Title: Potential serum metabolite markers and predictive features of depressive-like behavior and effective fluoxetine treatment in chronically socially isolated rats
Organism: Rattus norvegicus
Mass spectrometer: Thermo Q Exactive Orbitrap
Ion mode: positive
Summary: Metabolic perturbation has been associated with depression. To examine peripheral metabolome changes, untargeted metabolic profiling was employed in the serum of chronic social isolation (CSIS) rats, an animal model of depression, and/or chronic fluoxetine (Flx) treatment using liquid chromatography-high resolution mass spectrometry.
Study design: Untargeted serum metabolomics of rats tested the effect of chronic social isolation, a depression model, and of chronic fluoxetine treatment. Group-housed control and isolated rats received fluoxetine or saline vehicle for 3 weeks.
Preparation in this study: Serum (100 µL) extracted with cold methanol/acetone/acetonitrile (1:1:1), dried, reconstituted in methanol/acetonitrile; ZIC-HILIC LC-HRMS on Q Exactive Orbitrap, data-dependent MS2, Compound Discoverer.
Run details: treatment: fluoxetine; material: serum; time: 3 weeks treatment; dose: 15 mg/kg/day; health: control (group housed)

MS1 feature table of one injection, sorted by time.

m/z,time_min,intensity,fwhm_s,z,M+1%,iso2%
107.0602,16.14,6.3e4,36,-,-,-
178.1222,16.14,5.3e4,214,-,-,-
83.0397,16.14,4.8e4,20,-,-,-
159.1125,16.14,4.2e4,30,-,-,-
238.0670,16.14,3.4e4,20,-,-,-
105.0738,16.14,2.4e4,138,-,-,-
119.0602,16.14,2.3e4,46,-,-,-
132.0805,16.14,2.1e4,63,-,-,-
164.0842,16.19,1.0e6,16,-,-,-
156.0697,16.19,7.1e5,16,-,-,-
156.0818,16.19,5.3e5,16,-,-,-
187.0694,16.19,5.3e5,16,-,-,-
164.0905,16.19,3.7e5,16,-,-,-
111.0550,16.19,3.6e5,23,-,-,-
60.0445,16.19,2.7e5,66,-,-,-
333.1270,16.19,2.3e5,16,-,-,-
117.0755,16.19,2.3e5,13,-,-,-
112.0866,16.19,2.3e5,16,-,-,-
67.0417,16.19,2.0e5,270,-,-,-
156.0851,16.19,1.9e5,16,-,-,-
110.0742,16.19,1.2e5,20,-,-,-
117.0818,16.19,1.2e5,13,-,-,-
218.1492,16.19,1.1e5,16,-,-,-
157.0968,16.19,9.5e4,23,-,-,-
365.0643,16.19,9.2e4,13,-,-,-
134.0710,16.19,7.8e4,16,-,-,-
342.1380,16.19,6.5e4,13,-,-,-
139.0862,16.19,4.9e4,33,-,-,-
178.9904,16.19,3.3e4,82,-,-,-
62.0431,16.19,2.9e4,134,-,-,-
256.1747,16.19,2.5e4,154,-,-,-
115.0944,16.19,2.5e4,105,-,-,-
196.0035,16.19,2.4e4,46,-,-,-
122.0711,16.19,1.9e4,39,-,-,-
200.0401,16.25,4.0e5,23,-,-,-
377.0908,16.25,6.7e4,20,-,-,-
387.0458,16.25,5.1e4,16,-,-,-
446.7702,16.25,4.2e4,17,-,-,-
355.1090,16.25,3.6e4,13,-,-,-
296.1148,16.25,3.4e4,13,-,-,-
83.0736,16.25,3.0e4,33,-,-,-
165.1014,16.25,2.0e4,30,-,-,-
70.0650,16.30,1.7e5,13,-,-,-
262.1388,16.30,5.1e4,13,-,-,-
318.1281,16.30,2.6e4,13,-,-,-
277.9823,16.30,2.3e4,20,-,-,-
68.0495,16.30,2.0e4,105,-,-,-
84.0806,16.36,8.9e5,167,-,-,-
130.1587,16.36,5.2e5,49,-,-,-
146.1648,16.36,3.9e5,26,-,-,-
61.0285,16.36,1.6e5,135,-,-,-
240.1053,16.36,9.3e4,20,-,-,-
260.1708,16.36,6.1e4,23,-,-,-
154.0968,16.36,2.6e4,20,-,-,-
127.0498,16.36,2.2e4,26,-,-,-
144.9818,16.41,4.9e5,27,-,-,-
219.0822,16.41,2.2e5,23,-,-,-
116.1067,16.41,1.2e5,106,-,-,-
253.1285,16.41,8.4e4,13,-,-,-
223.1434,16.41,8.0e4,20,-,-,-
318.2011,16.41,6.0e4,13,-,-,-
123.0907,16.41,2.8e4,82,-,-,-
174.0813,16.41,2.3e4,30,-,-,-
403.1487,16.47,5.4e4,13,-,-,-
218.1381,16.47,2.8e4,56,-,-,-
88.0756,16.52,7.2e5,33,-,-,-
70.0650,16.52,5.7e5,16,-,-,-
84.0572,16.52,5.5e5,16,-,-,-
184.1235,16.52,4.9e5,13,-,-,-
114.1024,16.52,3.6e5,13,-,-,-
523.3407,16.52,3.5e5,13,-,-,-
359.2377,16.52,2.7e5,13,-,-,-
131.1288,16.52,1.7e5,13,-,-,-
122.0841,16.52,1.7e5,16,-,-,-
138.1050,16.52,1.6e5,13,-,-,-
167.1037,16.52,1.4e5,13,-,-,-
179.0894,16.52,1.3e5,16,-,-,-
184.1292,16.52,1.2e5,13,-,-,-
275.0426,16.52,9.2e4,16,-,-,-
292.1965,16.52,8.2e4,13,-,-,-
207.1084,16.52,7.7e4,16,-,-,-
270.0636,16.52,7.2e4,13,-,-,-
857.1237,16.52,7.0e4,13,-,-,-
180.0735,16.52,5.5e4,13,-,-,-
196.1256,16.52,4.6e4,46,-,-,-
213.0741,16.52,4.4e4,13,-,-,-
857.1685,16.52,4.1e4,13,-,-,-
133.0968,16.52,3.2e4,13,-,-,-
118.1224,16.52,3.2e4,26,-,-,-
140.0814,16.52,3.0e4,66,-,-,-
257.3025,16.52,3.0e4,138,-,-,-
108.0572,16.52,2.7e4,99,-,-,-
102.0336,16.52,2.0e4,49,-,-,-
371.2112,16.58,2.8e5,16,-,-,-
252.1335,16.58,1.7e5,13,-,-,-
97.0758,16.58,8.9e4,43,-,-,-
545.3228,16.58,7.3e4,13,-,-,-
202.1221,16.58,2.5e4,30,-,-,-
192.1013,16.58,2.3e4,50,-,-,-
139.1226,16.58,2.2e4,69,-,-,-
105.0446,16.58,2.2e4,49,-,-,-
206.0724,16.58,2.2e4,26,-,-,-
178.0704,16.58,2.0e4,26,-,-,-
86.0233,16.58,2.0e4,26,-,-,-
83.0441,16.58,1.9e4,43,-,-,-
132.1016,16.63,1.2e6,23,-,-,-
126.1023,16.63,5.4e5,13,-,-,-
153.0655,16.63,4.8e5,17,-,-,-
204.1338,16.63,3.5e5,13,-,-,-
171.0897,16.63,2.6e5,13,-,-,-
109.0758,16.63,2.1e5,17,-,-,-
83.0515,16.63,1.2e5,50,-,-,-
124.0866,16.63,1.1e5,17,-,-,-
226.1156,16.63,7.0e4,10,-,-,-
146.1172,16.63,3.7e4,76,-,-,-
112.0391,16.63,2.6e4,30,-,-,-
125.0706,16.69,1.7e5,63,-,-,-
214.0557,16.69,1.4e5,13,-,-,-
83.0690,16.69,6.8e4,23,-,-,-
170.1171,16.69,4.3e4,76,-,-,-
221.0914,16.69,2.4e4,33,-,-,-
68.0494,16.69,2.3e4,36,-,-,-
71.0127,16.69,2.1e4,20,-,-,-
60.0558,16.74,3.7e5,20,-,-,-
337.1703,16.74,8.3e4,30,-,-,-
354.9305,16.74,3.6e4,56,-,-,-
195.9929,16.74,2.8e4,36,-,-,-
167.9983,16.74,2.5e4,13,-,-,-
144.9818,16.80,5.5e5,23,-,-,-
302.1337,16.80,5.1e5,17,-,-,-
221.1489,16.80,4.2e5,13,-,-,-
209.1279,16.80,3.8e5,13,-,-,-
131.0887,16.80,2.0e5,13,-,-,-
110.0198,16.80,9.5e4,82,-,-,-
179.1280,16.85,5.9e5,16,2,22,-
357.2484,16.85,3.2e5,16,1,15,-
227.1131,16.85,3.1e5,17,-,-,-
188.1389,16.85,1.4e5,23,-,-,-
399.1429,16.85,1.2e5,17,-,-,-
180.9892,16.85,8.8e4,69,-,-,-
142.0859,16.85,7.5e4,73,-,-,-
242.0579,16.85,7.1e4,17,-,-,-
83.0813,16.85,3.8e4,33,-,-,-
280.0909,16.85,3.3e4,20,-,-,-
189.1343,16.85,3.2e4,33,-,-,-
154.0859,16.85,3.1e4,303,-,-,-
632.8140,16.85,2.8e4,36,-,-,-
166.1223,16.85,2.4e4,36,-,-,-
760.5783,16.85,2.0e4,23,-,-,-
90.0943,16.91,2.9e5,17,-,-,-
347.1363,16.91,2.4e5,17,-,-,-
247.0368,16.91,2.2e5,13,-,-,-
101.1071,16.91,2.1e5,17,-,-,-
315.1991,16.91,1.7e5,17,-,-,-
111.0914,16.91,1.3e5,17,-,-,-
134.0710,16.91,3.6e4,40,-,-,-
152.0258,16.91,3.4e4,211,-,-,-
171.1124,16.91,3.2e4,53,-,-,-
133.0856,16.91,3.0e4,63,-,-,-
148.1095,16.96,1.0e6,17,-,-,-
191.0762,16.96,9.6e5,20,-,-,-
293.2172,16.96,6.6e5,13,-,-,-
169.0942,16.96,6.4e5,17,-,-,-
112.0754,16.96,4.0e5,17,-,-,-
102.0911,16.96,3.0e5,581,1,9,-
154.1231,16.96,3.0e5,20,-,-,-
359.1631,16.96,2.5e5,17,-,-,-
131.0830,16.96,2.0e5,13,-,-,-
524.3697,16.96,1.7e5,23,1,28,-
136.0997,16.96,1.3e5,13,-,-,-
369.2482,16.96,1.2e5,20,-,-,-
758.5667,16.96,9.3e4,36,-,-,-
184.1076,16.96,8.4e4,17,-,-,-
74.0233,16.96,8.0e4,17,-,-,-
527.2500,16.96,6.6e4,13,-,-,-
185.6297,16.96,5.9e4,13,-,-,-
337.1808,16.96,5.6e4,13,-,-,-
212.0945,16.96,5.0e4,23,-,-,-
136.0754,16.96,4.8e4,557,-,-,-
356.3512,16.96,4.4e4,198,-,-,-
82.0650,16.96,4.4e4,43,-,-,-
151.0862,16.96,3.6e4,109,-,-,-
130.0608,16.96,2.8e4,23,-,-,-
133.0628,16.96,2.6e4,36,-,-,-
90.0548,17.02,1.0e6,49,-,-,-
64.0159,17.02,8.9e5,69,-,-,-
114.0660,17.02,7.4e5,40,-,-,-
83.0576,17.02,5.3e5,30,-,-,-
84.0572,17.02,4.9e5,40,-,-,-
141.1131,17.02,3.5e5,46,-,-,-
160.0965,17.02,1.5e5,102,-,-,-
158.0961,17.02,6.5e4,478,-,-,-
167.0448,17.02,6.1e4,392,-,-,-
178.0582,17.02,4.9e4,43,-,-,-
138.0545,17.02,4.8e4,49,-,-,-
209.1378,17.02,4.5e4,419,-,-,-
147.0843,17.02,4.0e4,10,-,-,-
187.1074,17.02,3.4e4,59,-,-,-
156.1016,17.02,3.3e4,76,-,-,-
140.1067,17.02,3.2e4,113,-,-,-
783.5687,17.02,3.1e4,36,-,-,-
171.0761,17.02,2.9e4,46,-,-,-
518.3195,17.02,2.7e4,43,-,-,-
546.3511,17.02,2.4e4,17,-,-,-
156.0717,17.02,2.3e4,106,-,-,-
90.0912,17.07,7.3e5,122,-,-,-
130.1587,17.07,5.3e5,30,1,11,-
205.1541,17.07,3.7e5,17,-,-,-
114.0911,17.07,2.5e5,343,-,-,-
79.0289,17.07,2.3e5,362,-,-,-
155.1176,17.07,9.4e4,721,-,-,-
123.0912,17.07,4.5e4,63,-,-,-
275.2067,17.07,3.9e4,20,-,-,-
148.0965,17.07,3.8e4,563,-,-,-
241.1287,17.13,9.0e5,13,-,-,-
123.0550,17.13,6.4e5,363,-,-,-
74.0599,17.13,5.5e5,13,1,6,-
88.0391,17.13,3.4e5,264,-,-,-
123.5939,17.13,2.4e5,13,-,-,-
135.0024,17.13,6.3e4,10,-,-,-
279.1542,17.13,5.1e4,33,-,-,-
229.1541,17.13,4.5e4,13,-,-,-
117.1019,17.13,3.8e4,30,-,-,-
152.0358,17.13,2.3e4,145,-,-,-
202.1221,17.13,2.2e4,43,-,-,-
144.9819,17.18,8.6e5,103,-,-,-
128.0703,17.18,6.3e5,26,-,-,-
60.0558,17.18,4.2e5,40,-,-,-
138.9950,17.18,3.7e5,13,-,-,-
139.9875,17.18,2.9e5,13,-,-,-
61.0286,17.18,2.1e5,86,-,-,-
181.0140,17.18,1.4e5,13,-,-,-
69.0447,17.18,1.3e5,323,-,-,-
180.0215,17.18,1.3e5,13,-,-,-
204.1338,17.18,1.1e5,13,-,-,-
141.9830,17.18,1.0e5,13,-,-,-
169.9768,17.18,8.0e4,13,-,-,-
153.0105,17.18,8.0e4,43,-,-,-
260.1961,17.18,7.8e4,13,-,-,-
183.0095,17.18,6.8e4,43,-,-,-
137.9871,17.18,6.7e4,36,-,-,-
121.0682,17.18,6.6e4,20,-,-,-
200.9960,17.18,6.4e4,17,-,-,-
187.1437,17.18,5.8e4,13,-,-,-
195.0050,17.18,5.7e4,10,-,-,-
128.9505,17.18,5.5e4,17,-,-,-
186.9806,17.18,5.5e4,122,-,-,-
157.0056,17.18,5.4e4,20,-,-,-
352.3199,17.18,4.9e4,369,-,-,-
113.9632,17.18,4.1e4,26,-,-,-
198.0038,17.18,3.7e4,119,-,-,-
152.9945,17.18,3.4e4,20,-,-,-
188.1149,17.18,3.0e4,17,-,-,-
75.0570,17.18,2.6e4,188,-,-,-
174.0814,17.18,2.6e4,165,-,-,-
121.0646,17.18,2.5e4,39,-,-,-
124.0823,17.18,2.3e4,290,-,-,-
137.1070,17.18,1.9e4,43,-,-,-
83.0680,17.24,7.7e4,43,-,-,-
116.0741,17.24,4.4e4,16,-,-,-
210.0570,17.24,3.3e4,303,-,-,-
117.0658,17.24,2.6e4,86,-,-,-
241.0927,17.24,2.3e4,26,-,-,-
70.0651,17.29,1.3e6,13,1,4,-
164.0736,17.29,9.2e5,13,-,-,-
102.0548,17.29,5.4e5,30,1,5,-
177.0607,17.29,5.2e5,16,-,-,-
190.1566,17.29,3.1e5,13,-,-,-
144.1381,17.29,3.0e5,16,-,-,-
265.1863,17.29,2.7e5,13,-,-,-
155.0787,17.29,2.2e5,13,-,-,-
134.0940,17.29,9.6e4,13,-,-,-
319.1054,17.29,6.9e4,13,-,-,-
233.0213,17.29,6.8e4,16,-,-,-
341.0873,17.29,3.8e4,13,-,-,-
128.1431,17.29,3.7e4,16,-,-,-
200.1277,17.29,2.9e4,66,-,-,-
94.0618,17.29,2.3e4,165,-,-,-
132.1017,17.35,1.3e6,79,-,-,-
146.1649,17.35,8.5e5,76,-,-,-
211.1412,17.35,8.4e4,16,-,-,-
60.0809,17.35,6.9e4,584,-,-,-
133.0632,17.35,2.7e4,26,-,-,-
127.0863,17.35,2.7e4,293,-,-,-
277.1999,17.35,2.4e4,346,-,-,-
208.1328,17.35,2.2e4,93,-,-,-
85.0395,17.35,2.1e4,132,-,-,-
76.0392,17.40,2.1e5,297,-,-,-
244.1286,17.40,6.6e4,13,-,-,-
246.1329,17.40,3.5e4,126,-,-,-
137.0707,17.40,2.7e4,69,-,-,-
145.0492,17.40,1.9e4,135,-,-,-
153.1131,17.46,9.5e4,13,-,-,-
213.0978,17.51,4.3e4,10,-,-,-
92.1100,17.51,2.2e4,158,-,-,-
195.1600,17.57,8.9e4,17,-,-,-
112.0992,17.57,3.7e4,20,-,-,-
145.0969,17.57,3.5e4,43,-,-,-
83.0717,17.57,3.5e4,63,-,-,-
172.1327,17.57,2.1e4,145,-,-,-
130.0860,17.62,7.2e5,13,-,-,-
130.1588,17.62,4.8e5,36,-,-,-
141.1132,17.62,3.2e5,30,-,-,-
104.0704,17.62,2.9e5,17,-,-,-
129.0737,17.62,4.0e4,142,-,-,-
354.9307,17.62,2.4e4,165,-,-,-
163.1326,17.62,2.1e4,50,-,-,-
89.0425,17.62,2.0e4,27,-,-,-
260.1708,17.62,1.8e4,26,-,-,-
104.1068,17.73,1.6e6,23,-,-,-
163.1074,17.73,2.2e5,13,-,-,-
128.0704,17.79,4.5e5,37,-,-,-
170.1649,17.79,2.0e5,17,-,-,-
138.0659,17.79,2.3e4,362,-,-,-
83.0405,17.84,3.6e4,50,-,-,-
81.0473,17.84,3.1e4,23,-,-,-
151.6253,17.90,4.3e5,17,-,-,-
130.1588,17.95,4.6e5,13,-,-,-
189.1343,17.95,2.1e5,13,-,-,-
83.0810,17.95,3.3e4,43,-,-,-
520.5072,17.95,3.2e4,89,-,-,-
146.1649,18.01,9.3e5,20,-,-,-
60.0558,18.01,3.7e5,46,-,-,-
141.1132,18.01,2.9e5,30,-,-,-
102.0548,18.01,2.7e5,43,-,-,-
295.1493,18.01,6.3e4,23,-,-,-
81.0422,18.01,3.5e4,122,-,-,-
89.0594,18.01,2.1e4,70,-,-,-
406.3280,18.07,1.8e4,33,-,-,-
309.1648,18.12,1.6e6,17,1,13,-
331.1467,18.12,2.8e5,17,-,-,-
291.1542,18.12,2.3e5,13,-,-,-
273.1434,18.12,3.8e4,17,-,-,-
232.1399,18.18,1.2e5,17,-,-,-
353.1286,18.18,9.5e4,17,-,-,-
139.0976,18.23,8.1e5,16,1,7,-
128.0704,18.23,4.1e5,20,-,-,-
122.0711,18.23,7.0e4,16,-,-,-
83.0801,18.23,4.5e4,43,-,-,-
100.0720,18.23,3.0e4,287,-,-,-
108.0572,18.23,2.0e4,188,-,-,-
167.0892,18.23,1.9e4,33,-,-,-
164.9202,18.29,3.5e4,99,-,-,-
142.1166,18.29,2.7e4,66,-,-,-
84.0572,18.34,4.5e5,60,-,-,-
83.0685,18.34,7.4e4,43,-,-,-
88.0755,18.40,1.1e6,132,-,-,-
64.0159,18.40,1.0e6,43,-,-,-
123.0550,18.40,6.5e5,30,-,-,-
104.0704,18.40,3.0e5,50,-,-,-
380.2546,18.40,2.2e4,83,-,-,-
178.9903,18.40,2.0e4,76,-,-,-
144.1380,18.40,1.9e4,27,-,-,-
126.1275,18.40,1.9e4,63,-,-,-
170.0808,18.40,1.9e4,53,-,-,-
206.1515,18.45,5.4e5,23,2,21,-
123.0912,18.45,2.9e4,30,-,-,-
161.1281,18.51,4.9e4,17,-,-,-
106.0860,18.62,2.0e4,254,-,-,-
191.1538,18.62,1.8e4,43,-,-,-
114.0911,18.67,2.4e5,20,-,-,-
256.2626,18.67,1.9e4,43,-,-,-
64.0158,18.73,9.4e5,26,-,-,-
83.0578,18.73,3.7e5,76,-,-,-
130.1336,18.73,3.4e5,16,-,-,-
70.0651,18.73,1.6e5,17,-,-,-
156.1492,18.73,1.6e5,17,-,-,-
113.1070,18.73,8.2e4,16,-,-,-
172.1440,18.73,4.6e4,20,-,-,-
345.2232,18.73,2.1e4,13,-,-,-
121.9741,18.73,2.1e4,136,-,-,-
61.0398,18.78,1.4e6,283,-,-,-
88.0755,18.78,1.3e6,46,-,-,-
132.1016,18.78,1.2e6,145,1,7,-
90.0548,18.78,9.3e5,99,-,-,-
123.0550,18.78,7.5e5,16,-,-,-
226.0801,18.78,6.1e5,624,-,-,-
166.0415,18.78,5.6e5,923,-,-,-
130.0860,18.78,4.6e5,43,-,-,-
128.0703,18.78,4.2e5,138,-,-,-
84.0572,18.78,4.0e5,30,-,-,-
104.0704,18.78,3.1e5,105,-,-,-
141.1131,18.78,3.1e5,16,-,-,-
209.0537,18.78,2.6e5,623,-,-,-
194.1172,18.78,2.5e5,867,-,-,-
135.0025,18.78,1.4e5,152,-,-,-
256.2992,18.78,1.4e5,145,-,-,-
114.0547,18.78,1.3e5,40,-,-,-
147.1682,18.78,9.5e4,185,-,-,-
238.1113,18.78,9.0e4,500,-,-,-
152.0703,18.78,6.8e4,319,-,-,-
83.0685,18.78,5.5e4,40,-,-,-
138.0546,18.78,5.0e4,352,-,-,-
180.0652,18.78,4.9e4,149,-,-,-
168.0651,18.78,4.1e4,201,-,-,-
238.0821,18.78,4.0e4,89,-,-,-
216.9222,18.78,3.6e4,73,-,-,-
178.0858,18.78,3.3e4,125,-,-,-
155.0811,18.78,3.0e4,231,-,-,-
180.1016,18.78,2.8e4,369,-,-,-
